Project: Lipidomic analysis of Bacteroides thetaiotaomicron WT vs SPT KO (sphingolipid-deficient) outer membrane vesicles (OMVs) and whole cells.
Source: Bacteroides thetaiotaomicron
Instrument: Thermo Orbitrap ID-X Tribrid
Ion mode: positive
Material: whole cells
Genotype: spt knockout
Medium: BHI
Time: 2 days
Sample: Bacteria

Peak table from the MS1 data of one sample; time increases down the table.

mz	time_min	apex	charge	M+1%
743.915	7.49	7.9e4	2	55
546.473	7.49	6.9e4	-	-
1412.906	7.49	6.6e4	1	52
671.520	7.49	5.5e4	1	55
678.471	7.49	5.5e4	1	66
1099.680	7.49	5.3e4	-	-
754.907	7.50	1.2e5	2	85
938.395	7.50	1.1e5	1	55
736.921	7.50	6.8e4	-	-
569.454	7.50	6.0e4	-	-
461.363	7.50	5.8e4	-	-
552.197	7.50	5.4e4	-	-
1390.924	7.51	1.3e5	1	82
867.454	7.51	5.5e4	1	47
1110.170	7.51	5.3e4	2	103
299.258	7.51	5.0e4	-	-
979.379	7.51	1.1e5	1	49
725.930	7.51	7.5e4	2	96
937.391	7.52	2.9e5	-	-
810.442	7.52	2.4e5	2	78
889.436	7.52	2.2e5	1	43
788.460	7.52	2.1e5	2	102
799.451	7.52	1.9e5	2	91
684.460	7.52	1.7e5	1	49
943.408	7.52	1.5e5	1	44
957.424	7.52	1.1e5	1	63
549.449	7.52	1.0e5	1	32
521.457	7.52	9.8e4	-	-
866.471	7.52	9.2e4	1	33
862.421	7.52	7.4e4	2	72
1005.379	7.52	6.2e4	-	-
1047.367	7.52	5.5e4	1	44
1019.394	7.52	5.4e4	1	59
951.407	7.53	1.6e5	1	40
807.935	7.53	1.6e5	-	-
828.428	7.53	1.6e5	2	89
881.438	7.53	6.9e4	1	39
1041.350	7.53	4.8e4	1	54
505.290	7.53	1.2e5	1	38
630.505	7.54	2.3e5	1	36
892.411	7.54	9.3e4	-	-
798.513	7.54	6.1e4	-	-
781.487	7.54	5.8e4	1	46
651.426	7.55	2.5e5	1	41
595.468	7.55	2.2e5	1	47
719.413	7.55	1.1e5	-	-
657.443	7.55	9.2e4	1	55
244.264	7.57	7.1e4	-	-
732.413	7.58	1.9e5	1	44
716.448	7.58	1.6e5	1	41
754.395	7.58	8.6e4	1	41
642.211	7.58	5.1e4	-	-
738.429	7.59	6.1e4	1	33
702.469	7.59	5.7e4	-	-
816.365	7.59	4.9e4	-	-
521.381	7.59	4.8e4	-	-
569.385	7.60	2.0e5	1	38
564.430	7.60	9.5e4	1	29
474.884	7.60	8.2e4	-	-
848.529	7.61	5.7e4	1	65
298.894	7.61	4.8e4	-	-
256.906	7.61	1.0e5	-	-
440.894	7.61	5.9e4	-	-
282.204	7.62	1.3e5	1	18
555.402	7.62	8.8e4	1	43
584.489	7.63	1.0e5	1	53
694.502	7.67	1.1e5	1	59
605.475	7.67	7.7e4	-	-
564.394	7.67	6.8e4	1	45
957.424	7.68	5.5e4	-	-
696.464	7.68	2.1e5	1	40
519.402	7.68	6.1e4	-	-
908.323	7.70	8.2e4	-	-
928.357	7.70	5.7e4	-	-
548.429	7.70	2.1e5	1	36
1009.141	7.70	1.5e5	2	85
749.402	7.70	1.3e5	2	67
1040.126	7.70	1.2e5	-	-
527.413	7.70	7.5e4	-	-
509.351	7.70	6.8e4	-	-
732.366	7.70	6.7e4	-	-
810.382	7.71	3.0e5	1	35
1294.396	7.71	2.4e5	1	44
567.406	7.71	1.7e5	1	46
737.403	7.71	1.5e5	1	36
748.412	7.71	1.5e5	-	-
1369.345	7.71	1.2e5	-	-
987.159	7.71	1.1e5	2	115
734.533	7.71	9.8e4	-	-
600.520	7.71	9.0e4	-	-
1338.360	7.71	8.2e4	-	-
477.325	7.71	8.1e4	-	-
1403.340	7.71	7.5e4	-	-
1366.338	7.71	6.7e4	2	123
718.417	7.71	6.3e4	-	-
810.899	7.71	6.2e4	-	-
379.684	7.71	5.4e4	-	-
1024.621	7.71	5.4e4	-	-
1006.133	7.72	3.1e5	2	90
694.513	7.72	2.6e5	1	26
818.381	7.72	2.5e5	1	48
1331.842	7.72	2.5e5	1	76
1309.860	7.72	2.4e5	1	95
1334.850	7.72	2.1e5	2	109
1301.878	7.72	2.0e5	2	161
1312.867	7.72	1.7e5	2	173
1290.886	7.72	1.7e5	2	146
846.353	7.72	1.7e5	-	-
674.909	7.72	1.6e5	-	-
356.681	7.72	1.5e5	2	50
872.352	7.72	1.4e5	1	59
742.896	7.72	1.4e5	-	-
886.368	7.72	1.4e5	1	41
1304.884	7.72	1.4e5	2	146
1046.681	7.72	1.3e5	2	101
1321.854	7.72	1.2e5	-	-
1316.378	7.72	1.2e5	1	89
992.636	7.72	1.2e5	-	-
708.401	7.72	1.1e5	2	84
379.248	7.72	1.1e5	-	-
1376.400	7.72	1.1e5	-	-
1283.406	7.72	1.0e5	2	95
1310.361	7.72	1.0e5	2	225
434.882	7.72	9.4e4	-	-
639.494	7.72	9.1e4	1	62
1327.367	7.72	8.2e4	2	121
1063.599	7.72	8.1e4	-	-
597.484	7.72	7.9e4	-	-
558.473	7.72	7.7e4	-	-
747.381	7.72	7.5e4	2	75
491.340	7.72	7.3e4	-	-
976.168	7.72	6.6e4	-	-
512.362	7.72	6.6e4	-	-
1021.612	7.72	6.5e4	-	-
1076.646	7.72	6.5e4	2	151
710.384	7.72	6.5e4	-	-
1353.340	7.72	6.4e4	2	129
733.444	7.72	6.4e4	-	-
1379.407	7.72	6.1e4	-	-
784.383	7.72	5.8e4	-	-
1423.847	7.72	5.7e4	-	-
733.897	7.72	5.6e4	-	-
781.922	7.72	5.6e4	2	72
765.402	7.72	5.6e4	-	-
438.670	7.72	5.2e4	-	-
781.876	7.72	5.2e4	-	-
451.670	7.72	5.1e4	-	-
995.142	7.72	3.1e5	2	134
1323.859	7.72	2.0e5	2	134
778.366	7.72	1.7e5	1	60
824.398	7.72	1.6e5	1	51
1040.628	7.72	1.6e5	2	67
711.409	7.72	1.5e5	2	75
759.384	7.72	1.4e5	1	42
1332.344	7.72	1.4e5	2	132
1003.124	7.72	1.4e5	2	138
1057.672	7.72	1.3e5	2	117
998.150	7.72	1.2e5	2	101
745.402	7.72	1.1e5	2	54
1068.662	7.72	9.7e4	2	136
922.339	7.72	9.3e4	-	-
726.387	7.72	8.5e4	2	134
1037.118	7.72	8.4e4	2	150
1386.890	7.72	8.2e4	-	-
1058.111	7.72	8.1e4	2	121
1397.881	7.72	7.0e4	-	-
821.355	7.72	6.7e4	-	-
1387.393	7.72	6.6e4	-	-
914.341	7.72	6.3e4	-	-
763.390	7.72	6.3e4	-	-
1364.909	7.72	5.9e4	-	-
1098.642	7.72	5.4e4	-	-
337.707	7.72	5.1e4	-	-
832.396	7.72	4.8e4	-	-
860.369	7.73	1.0e5	-	-
758.433	7.73	1.0e5	-	-
812.529	7.73	8.5e4	-	-
1368.844	7.73	8.1e4	1	117
878.369	7.73	7.1e4	-	-
619.465	7.73	6.6e4	-	-
1408.873	7.73	6.3e4	-	-
700.482	7.73	5.6e4	-	-
903.360	7.73	5.2e4	-	-
802.916	7.73	4.8e4	2	98
271.227	7.74	1.4e5	-	-
607.491	7.74	1.0e5	-	-
1080.155	7.74	1.0e5	-	-
1080.658	7.74	6.4e4	-	-
1066.155	7.74	6.3e4	-	-
740.949	7.74	5.2e4	-	-
521.258	7.74	1.3e5	-	-
584.489	7.74	5.5e4	-	-
768.922	7.75	2.0e5	2	89
757.932	7.75	1.4e5	1	49
1131.695	7.75	1.1e5	-	-
1456.903	7.75	1.1e5	1	105
1462.919	7.75	8.9e4	1	105
1459.913	7.75	7.2e4	-	-
747.929	7.75	6.9e4	2	62
257.211	7.75	6.9e4	-	-
